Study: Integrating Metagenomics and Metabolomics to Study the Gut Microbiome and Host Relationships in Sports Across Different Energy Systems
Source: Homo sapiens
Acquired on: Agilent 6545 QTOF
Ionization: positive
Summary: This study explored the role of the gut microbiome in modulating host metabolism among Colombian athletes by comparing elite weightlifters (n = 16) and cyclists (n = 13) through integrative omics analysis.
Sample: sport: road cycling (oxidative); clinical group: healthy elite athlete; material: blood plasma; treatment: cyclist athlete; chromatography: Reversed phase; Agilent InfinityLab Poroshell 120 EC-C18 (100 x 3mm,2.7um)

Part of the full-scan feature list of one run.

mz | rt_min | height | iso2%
999.291 | 17.83 | 4.6e4 | 56
998.290 | 17.83 | 4.5e4 | -
830.568 | 17.83 | 1.0e4 | -
783.642 | 17.85 | 8.3e4 | -
744.589 | 17.85 | 3.5e4 | -
619.492 | 17.85 | 9.0e3 | -
771.608 | 17.88 | 1.2e4 | -
860.498 | 17.95 | 8.5e3 | 68
884.497 | 17.96 | 1.3e4 | 68
85.943 | 17.96 | 1.1e4 | -
57.935 | 18.00 | 9.5e3 | -
98.961 | 18.01 | 4.9e4 | -
75.945 | 18.01 | 2.4e4 | -
77.941 | 18.01 | 1.0e4 | -
100.957 | 18.06 | 2.2e4 | 20
116.972 | 18.06 | 8.8e3 | -
369.352 | 18.13 | 1.2e4 | -
478.330 | 18.13 | 1.1e4 | -
71.940 | 18.28 | 7.8e3 | -
72.954 | 18.76 | 7.7e3 | -
453.785 | 18.92 | 1.3e4 | -
71.929 | 18.97 | 3.0e4 | -
89.940 | 19.07 | 1.3e4 | -
88.952 | 19.42 | 7.5e3 | -
90.948 | 19.45 | 5.7e4 | -
113.964 | 19.47 | 1.6e4 | -
72.937 | 19.50 | 2.2e5 | -
81.938 | 19.50 | 3.0e4 | -
70.942 | 19.50 | 1.7e4 | -
99.948 | 19.52 | 1.0e5 | -
73.945 | 19.52 | 2.9e4 | -
55.935 | 19.52 | 1.5e4 | -
246.862 | 19.53 | 1.3e4 | 6
190.872 | 19.53 | 1.1e4 | -
88.932 | 19.55 | 3.6e4 | -
105.935 | 19.56 | 2.0e4 | -
106.942 | 19.56 | 1.1e4 | -
